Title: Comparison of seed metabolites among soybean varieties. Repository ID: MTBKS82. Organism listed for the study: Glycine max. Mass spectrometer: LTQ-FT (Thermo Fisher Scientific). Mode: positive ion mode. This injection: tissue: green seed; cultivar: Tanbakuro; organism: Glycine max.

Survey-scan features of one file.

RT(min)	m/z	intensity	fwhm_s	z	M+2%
18.69	145.544	1.7e3	13	-	-
18.69	146.043	1.7e3	11	-	-
18.69	145.541	1.5e3	16	-	-
18.69	145.543	1.4e3	11	-	-
18.69	888.219	1.3e3	9	-	-
18.69	291.061	1.2e3	13	-	-
18.69	380.023	8.6e2	123	-	-
18.73	292.093	4.4e3	13	-	-
18.73	145.542	4.2e3	11	-	-
18.73	581.178	3.2e3	11	-	-
18.73	598.206	3.0e3	11	-	-
18.73	292.078	2.3e3	11	-	-
18.73	871.191	2.2e3	9	-	-
18.73	598.218	2.1e3	13	-	-
18.73	581.142	2.1e3	11	-	-
18.73	145.539	1.7e3	13	-	-
18.73	249.206	1.3e3	47	-	-
18.73	145.544	1.3e3	11	-	-
18.73	598.143	8.8e2	11	-	-
18.76	492.207	4.7e3	11	-	-
18.76	145.540	2.1e3	16	-	-
18.76	1102.749	1.2e3	39	-	-
18.76	380.042	1.0e3	37	-	-
18.80	235.169	1.0e3	12	-	-
18.88	378.048	9.4e2	52	-	-
18.92	198.185	1.2e3	15	-	-
18.96	376.019	1.7e3	24	-	-
18.96	1123.707	1.6e3	16	-	-
19.01	1362.198	3.3e3	21	-	-
19.01	810.396	1.5e3	34	-	-
19.01	1362.147	1.1e3	16	-	-
19.01	811.375	9.3e2	96	-	-
19.05	1362.029	4.0e3	21	-	-
19.05	1125.685	9.1e2	21	-	-
19.10	1362.529	3.2e3	19	-	-
19.10	867.214	3.2e3	13	1	-
19.10	1362.363	3.1e3	16	-	-
19.10	811.918	2.8e3	37	-	-
19.10	1104.709	9.7e2	27	-	-
19.10	1361.807	9.5e2	16	-	-
19.14	378.016	1.8e3	31	-	-
19.14	376.018	1.7e3	26	-	-
19.14	609.266	1.4e3	62	-	-
19.14	377.043	1.3e3	32	-	-
19.19	1361.526	3.1e3	19	3	-
19.23	1102.617	1.2e3	135	-	-
19.23	1139.561	7.5e2	37	-	-
19.28	1361.696	3.7e3	24	-	-
19.28	1392.547	2.8e3	11	-	-
19.28	1392.884	2.5e3	18	-	-
19.28	810.891	1.3e3	18	-	-
19.28	810.325	1.2e3	42	-	-
19.28	1102.578	8.2e2	53	-	-
19.32	1119.780	1.3e3	42	1	-
19.32	376.053	8.3e2	86	-	-
19.32	1101.821	8.3e2	18	-	-
19.36	1392.379	1.3e3	16	3	-
19.36	609.242	1.2e3	29	-	-
19.36	1118.859	1.1e3	29	-	-
19.36	198.185	8.0e2	16	-	-
19.41	492.191	3.2e3	10	-	-
19.41	475.165	1.9e3	10	-	-
19.41	475.198	1.8e3	10	-	-
19.41	1118.642	1.4e3	40	1	-
19.41	1123.770	7.8e2	34	-	-
19.41	249.199	7.4e2	37	-	-
19.41	1140.577	7.2e2	21	-	-
19.45	563.156	4.7e3	10	-	-
19.45	405.176	3.1e3	16	-	-
19.45	492.174	1.4e3	10	-	-
19.45	1123.591	7.7e2	52	-	-
19.54	1124.681	1.9e3	95	-	-
19.54	266.234	1.1e3	55	-	-
19.58	417.106	4.0e3	13	-	-
19.58	417.126	3.5e3	10	-	-
19.58	417.131	2.8e3	10	-	-
19.58	417.094	2.4e3	10	-	-
19.58	1494.593	1.3e3	74	-	-
19.58	1119.665	1.1e3	29	-	-
19.58	610.213	7.3e2	39	-	-
19.62	465.139	4.2e3	10	-	-
19.66	1140.657	4.4e3	82	-	-
19.66	473.202	2.0e3	23	-	-
19.66	1139.615	1.4e3	39	-	-
19.66	1119.818	1.3e3	124	-	-
19.66	188.018	7.2e2	35	-	-
19.71	1118.773	2.0e3	42	-	-
19.71	236.185	1.4e3	62	-	-
19.71	1139.740	1.2e3	32	1	-
19.71	224.186	1.1e3	86	-	-
19.71	304.637	1.0e3	137	-	-
19.75	597.145	4.1e3	16	1	-
19.75	810.943	1.8e3	247	-	-
19.75	249.206	1.5e3	47	-	-
19.75	810.828	1.1e3	84	-	-
19.75	188.017	8.8e2	68	-	-
19.80	447.133	4.4e3	11	-	-
19.80	447.115	2.1e3	8	-	-
19.80	550.829	8.2e2	27	-	-
19.88	378.016	2.1e3	24	-	-
